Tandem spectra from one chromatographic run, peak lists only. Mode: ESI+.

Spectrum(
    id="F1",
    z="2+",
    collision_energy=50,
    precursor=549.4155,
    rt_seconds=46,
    mz=[220.2630,232.8037,467.6378,963.9279],
    relInt=[91.7,86.8,95.0,100.0]
)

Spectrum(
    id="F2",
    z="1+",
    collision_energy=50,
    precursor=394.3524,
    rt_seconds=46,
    mz=[57.0697,71.0853,89.0599,134.0961,212.8023,392.3363],
    relInt=[82.9,48.5,100.0,45.6,38.8,45.3]
)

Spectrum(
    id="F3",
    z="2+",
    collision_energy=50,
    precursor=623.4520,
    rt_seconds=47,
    mz=[174.9418,228.4190,234.6438,707.7767],
    relInt=[67.1,100.0,70.5,72.6]
)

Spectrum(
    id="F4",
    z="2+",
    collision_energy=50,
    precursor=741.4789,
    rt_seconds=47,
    mz=[154.7362,227.2002,244.1912,282.5195,310.1043,326.8681,375.1997,541.0028],
    relInt=[10.2,100.0,9.3,8.2,8.0,8.8,9.6,8.8]
)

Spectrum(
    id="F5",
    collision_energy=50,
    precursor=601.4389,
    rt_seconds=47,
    mz=[72.2016,72.8686,89.0601,212.3155,214.7771],
    relInt=[34.8,35.2,100.0,35.2,42.4]
)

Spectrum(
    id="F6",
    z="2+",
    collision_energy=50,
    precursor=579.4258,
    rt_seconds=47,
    mz=[310.6774,359.2242,596.7626,1007.5245],
    relInt=[86.8,91.1,100.0,99.6]
)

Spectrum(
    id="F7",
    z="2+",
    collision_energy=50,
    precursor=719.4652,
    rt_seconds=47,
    mz=[165.8267,178.9469,180.7745,227.2006,340.1476,712.3654],
    relInt=[7.8,9.8,8.0,100.0,7.9,8.7]
)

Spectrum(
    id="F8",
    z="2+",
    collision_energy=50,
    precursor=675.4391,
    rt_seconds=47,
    mz=[202.9911,227.2009,415.5060,564.6867,735.4628,1114.4188],
    relInt=[10.7,100.0,10.5,10.1,9.4,10.5]
)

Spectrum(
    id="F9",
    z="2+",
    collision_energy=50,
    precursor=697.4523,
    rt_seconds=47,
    mz=[150.5263,227.2008,254.3869,364.8215,381.3461,442.0113,474.6817,622.4889,744.9251],
    relInt=[7.1,100.0,8.5,7.0,7.5,7.1,6.2,7.5,8.8]
)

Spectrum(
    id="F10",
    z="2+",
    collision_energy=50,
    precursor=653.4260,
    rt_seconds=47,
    mz=[144.5381,175.5409,227.2009,248.8370,322.7420],
    relInt=[14.4,12.9,100.0,14.8,14.5]
)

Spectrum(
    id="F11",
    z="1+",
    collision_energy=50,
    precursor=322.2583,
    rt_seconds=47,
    mz=[65.4319,115.0353,134.9048,143.0743,156.4735],
    relInt=[100.0,93.6,92.9,87.9,92.4]
)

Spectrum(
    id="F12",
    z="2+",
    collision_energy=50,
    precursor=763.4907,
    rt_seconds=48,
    mz=[182.2425,227.2005,645.3215],
    relInt=[9.2,100.0,10.0]
)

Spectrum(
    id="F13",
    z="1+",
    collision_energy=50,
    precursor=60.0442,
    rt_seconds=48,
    mz=[42.0338,43.0178,60.0443],
    relInt=[1.2,36.6,100.0]
)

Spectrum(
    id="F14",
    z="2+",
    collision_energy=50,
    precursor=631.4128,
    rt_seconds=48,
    mz=[227.2009,769.5101],
    relInt=[100.0,24.8]
)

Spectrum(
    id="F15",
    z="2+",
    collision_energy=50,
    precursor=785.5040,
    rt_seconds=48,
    mz=[227.2009,301.9748,340.7947,364.6136,457.0417,461.8988],
    relInt=[100.0,14.7,12.7,13.1,14.2,12.5]
)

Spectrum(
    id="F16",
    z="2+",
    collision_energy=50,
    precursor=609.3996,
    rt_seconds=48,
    mz=[148.9541,227.2006,257.4561,450.1307,593.3657,1041.0782],
    relInt=[44.4,100.0,48.1,51.5,60.4,49.2]
)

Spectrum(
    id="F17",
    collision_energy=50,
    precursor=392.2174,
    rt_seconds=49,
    mz=[51.0316,57.9165,57.9993,95.1223,315.9891],
    relInt=[82.4,84.5,95.7,81.2,100.0]
)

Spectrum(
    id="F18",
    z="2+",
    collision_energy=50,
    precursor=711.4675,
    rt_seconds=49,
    mz=[153.5538,206.8536,255.2340,351.3647,390.4753,994.1778],
    relInt=[73.8,79.2,100.0,69.8,74.3,86.0]
)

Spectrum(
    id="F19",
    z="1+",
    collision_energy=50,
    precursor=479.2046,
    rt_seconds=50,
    mz=[89.0598,140.5312,465.1866],
    relInt=[69.5,61.1,100.0]
)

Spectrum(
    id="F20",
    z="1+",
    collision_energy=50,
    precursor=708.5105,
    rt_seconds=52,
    mz=[327.0782,383.1404,439.2032,495.2654,551.3233,607.3947],
    relInt=[86.1,56.2,58.5,100.0,82.7,33.0]
)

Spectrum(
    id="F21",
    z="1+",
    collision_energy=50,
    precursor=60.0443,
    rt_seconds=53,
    mz=[42.0337,43.0178,60.0443],
    relInt=[1.3,35.2,100.0]
)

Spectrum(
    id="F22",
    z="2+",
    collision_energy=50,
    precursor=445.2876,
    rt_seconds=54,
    mz=[97.2915,108.1475,133.0860,136.5286,142.2864,180.1442,199.2514,236.3741],
    relInt=[43.4,45.7,100.0,46.9,44.0,50.1,45.3,44.1]
)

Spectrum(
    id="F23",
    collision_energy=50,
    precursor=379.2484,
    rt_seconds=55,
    mz=[53.0171,89.0599,133.0855,361.1426],
    relInt=[25.2,100.0,52.2,48.1]
)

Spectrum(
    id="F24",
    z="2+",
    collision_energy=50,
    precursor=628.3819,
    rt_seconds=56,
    mz=[133.0864,228.4298,263.1938],
    relInt=[100.0,35.5,24.7]
)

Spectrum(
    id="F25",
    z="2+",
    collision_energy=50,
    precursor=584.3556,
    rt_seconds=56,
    mz=[133.0863,151.1564,154.8515,174.6003,184.0732],
    relInt=[100.0,40.3,38.9,40.8,49.3]
)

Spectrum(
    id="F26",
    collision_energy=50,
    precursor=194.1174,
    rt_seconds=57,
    mz=[58.0651,59.0727,67.9890,83.9075,106.0179,107.0491,135.0440,194.1175],
    relInt=[27.0,4.3,3.6,3.3,3.4,23.1,100.0,59.8]
)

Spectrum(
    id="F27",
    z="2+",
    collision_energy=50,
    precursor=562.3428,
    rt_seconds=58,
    mz=[128.0350,133.0857,595.7703,817.3206],
    relInt=[60.2,100.0,56.6,55.9]
)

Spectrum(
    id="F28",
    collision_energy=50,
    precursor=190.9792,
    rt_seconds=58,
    mz=[57.6767,84.4517,95.1508,105.9633,125.6282,127.0728],
    relInt=[29.0,28.8,39.4,100.0,28.4,28.0]
)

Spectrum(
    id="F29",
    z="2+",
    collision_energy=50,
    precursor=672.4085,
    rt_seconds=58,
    mz=[176.1166,185.5463,225.9831,331.1580,875.0034],
    relInt=[88.7,88.2,90.1,94.4,100.0]
)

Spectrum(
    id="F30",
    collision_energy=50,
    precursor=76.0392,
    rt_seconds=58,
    mz=[53.9988,76.0393],
    relInt=[27.9,100.0]
)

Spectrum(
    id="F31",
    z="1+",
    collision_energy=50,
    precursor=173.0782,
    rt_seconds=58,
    mz=[46.4373,50.4603,61.3680,70.1050,77.2952,141.5701,173.0781],
    relInt=[37.2,32.4,36.7,34.1,32.3,36.5,100.0]
)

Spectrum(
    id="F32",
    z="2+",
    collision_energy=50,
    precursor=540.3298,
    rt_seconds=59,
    mz=[116.8361,116.9299,139.3283,158.1788,275.3512,330.9557,337.7695,340.6880],
    relInt=[74.6,94.3,75.9,70.2,70.8,77.6,100.0,78.5]
)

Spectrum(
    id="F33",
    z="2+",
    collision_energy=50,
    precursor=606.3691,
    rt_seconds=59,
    mz=[133.0860,135.2874,137.6972,230.5064,272.3430,429.5951,953.8145],
    relInt=[100.0,69.1,67.8,80.5,67.1,71.6,85.4]
)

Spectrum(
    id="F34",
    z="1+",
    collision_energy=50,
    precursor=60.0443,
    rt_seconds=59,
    mz=[42.0337,43.0178,60.0443],
    relInt=[2.3,36.3,100.0]
)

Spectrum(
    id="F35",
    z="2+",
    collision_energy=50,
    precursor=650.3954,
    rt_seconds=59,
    mz=[135.6473,143.1048,146.4192,184.0730],
    relInt=[25.2,22.4,24.4,100.0]
)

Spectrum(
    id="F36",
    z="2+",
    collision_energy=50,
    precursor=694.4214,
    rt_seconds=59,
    mz=[196.2310,228.4444,301.7996,541.0741,703.0359],
    relInt=[85.4,89.7,100.0,83.3,93.5]
)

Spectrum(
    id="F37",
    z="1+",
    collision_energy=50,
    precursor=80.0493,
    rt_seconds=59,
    mz=[51.9668,80.0495],
    relInt=[3.0,100.0]
)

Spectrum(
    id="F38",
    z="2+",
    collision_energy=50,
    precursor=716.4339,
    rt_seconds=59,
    mz=[280.3526,467.6467,572.2961,845.0709,1387.6388,1407.7000],
    relInt=[90.2,75.7,93.9,79.1,74.7,100.0]
)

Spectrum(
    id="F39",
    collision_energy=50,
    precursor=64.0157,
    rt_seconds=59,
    mz=[43.0764,49.6218,49.8970,52.8656],
    relInt=[92.3,100.0,99.8,94.4]
)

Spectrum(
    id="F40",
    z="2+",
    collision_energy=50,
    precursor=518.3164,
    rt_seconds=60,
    mz=[108.5668,238.6685,315.2055,481.4330,606.7236,637.0706,874.5153,1013.5475],
    relInt=[81.8,88.3,86.8,93.2,96.7,83.0,92.7,100.0]
)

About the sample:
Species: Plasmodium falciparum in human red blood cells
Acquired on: Thermo Orbitrap Exploris 240
Health: infected
Strain: PfD7-GFP
Time: 8 h
Treatment: vehicle (DMSO)
Material: red blood cells
Run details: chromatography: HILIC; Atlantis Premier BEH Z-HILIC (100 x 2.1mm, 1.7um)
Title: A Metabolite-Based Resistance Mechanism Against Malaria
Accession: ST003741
